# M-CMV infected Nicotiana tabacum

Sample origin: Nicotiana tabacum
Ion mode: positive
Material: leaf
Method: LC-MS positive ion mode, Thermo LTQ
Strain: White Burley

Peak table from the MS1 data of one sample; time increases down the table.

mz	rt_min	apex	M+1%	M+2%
401.6	1.26	4.9e4	28	-
210.0	1.26	3.1e6	7	2
438.0	1.26	2.6e5	25	9
193.0	1.26	2.4e5	10	-
172.1	1.26	1.0e5	-	-
202.2	1.27	6.3e5	13	-
222.1	1.28	2.2e5	13	12
179.1	1.31	2.8e5	18	-
332.4	1.31	1.2e5	15	4
161.1	1.31	1.7e6	12	-
124.0	1.32	3.3e5	7	3
256.2	1.32	7.8e4	14	-
147.0	1.32	6.7e4	-	-
515.4	1.32	5.2e4	28	8
130.0	1.33	2.2e5	11	-
138.0	1.35	1.3e6	9	1
323.2	1.35	7.2e4	-	-
186.0	1.36	4.7e6	10	2
371.1	1.36	4.4e5	19	5
370.4	1.36	7.4e4	-	-
378.0	1.36	5.1e4	24	7
182.1	1.36	9.0e5	12	3
367.0	1.36	1.9e5	22	-
181.2	1.36	8.4e4	-	-
489.0	1.38	8.5e4	34	12
245.1	1.38	5.6e5	10	3
307.3	1.38	1.0e5	18	-
613.3	1.38	5.3e4	32	17
429.1	1.38	4.9e4	44	13
256.1	1.41	7.4e4	13	11
136.0	1.42	1.1e5	-	-
192.0	1.44	5.3e4	-	-
226.1	1.44	4.7e4	-	-
205.0	1.45	1.2e5	-	-
132.0	1.46	1.4e6	8	1
96.1	1.47	6.2e4	-	-
135.0	1.52	2.1e7	7	1
268.9	1.52	9.0e5	11	2
207.9	1.52	1.1e5	10	-
413.0	1.52	7.4e4	23	-
157.1	1.52	6.0e4	17	-
89.1	1.52	4.8e4	-	-
266.0	1.52	1.4e5	24	-
265.4	1.52	4.6e4	-	-
132.1	1.53	2.2e6	8	-
348.2	1.54	1.5e5	12	-
168.1	1.56	2.1e5	-	-
284.2	1.56	1.7e5	14	-
126.1	1.56	1.3e5	15	-
210.0	1.56	6.5e4	-	-
88.1	1.63	7.9e4	-	-
169.1	1.63	2.1e5	11	19
88.0	1.68	9.1e6	6	-
160.9	1.68	9.3e4	-	-
210.9	1.68	6.0e4	-	-
366.1	1.68	5.4e4	27	10
168.1	1.71	5.2e4	-	-
538.3	1.74	5.7e4	26	15
220.1	1.81	4.4e5	11	7
96.0	1.81	1.7e5	-	-
185.1	1.85	6.6e4	-	-
243.4	1.87	1.7e5	-	-
302.4	1.87	8.1e4	-	-
174.1	1.89	5.3e6	9	1
173.1	1.89	2.5e6	-	-
347.1	1.89	2.0e5	18	4
346.2	1.89	1.9e5	-	-
345.2	1.89	1.6e5	-	-
344.2	1.89	1.0e5	-	-
452.0	1.89	4.6e4	18	7
172.2	1.89	1.4e6	-	-
171.1	1.89	5.0e5	-	-
166.1	1.91	6.9e6	10	1
330.9	1.91	4.2e5	18	3
188.1	1.91	8.9e4	16	-
443.9	1.91	5.9e4	35	-
122.0	1.96	7.6e6	9	-
243.0	1.96	1.1e5	28	-
105.1	1.96	5.3e4	-	-
400.0	1.96	8.2e4	28	5
334.1	2.00	1.9e5	17	4
95.6	2.01	6.7e4	-	-
184.1	2.01	4.8e4	-	-
316.4	2.05	1.1e5	20	-
254.2	2.08	7.3e4	21	-
265.3	2.09	2.7e5	17	3
220.1	2.10	3.2e5	11	-
242.2	2.10	5.2e4	16	-
234.1	2.10	5.0e4	-	-
250.2	2.12	1.0e5	19	-
448.4	2.14	7.5e4	28	7
319.2	2.19	1.2e5	17	-
300.4	2.19	1.1e5	-	-
599.6	2.20	6.0e4	30	-
161.0	2.21	3.1e5	13	-
232.2	2.23	9.0e4	22	-
210.1	2.24	8.2e6	13	2
419.2	2.24	1.3e6	30	7
418.5	2.24	6.2e5	-	-
488.0	2.24	6.4e4	32	-
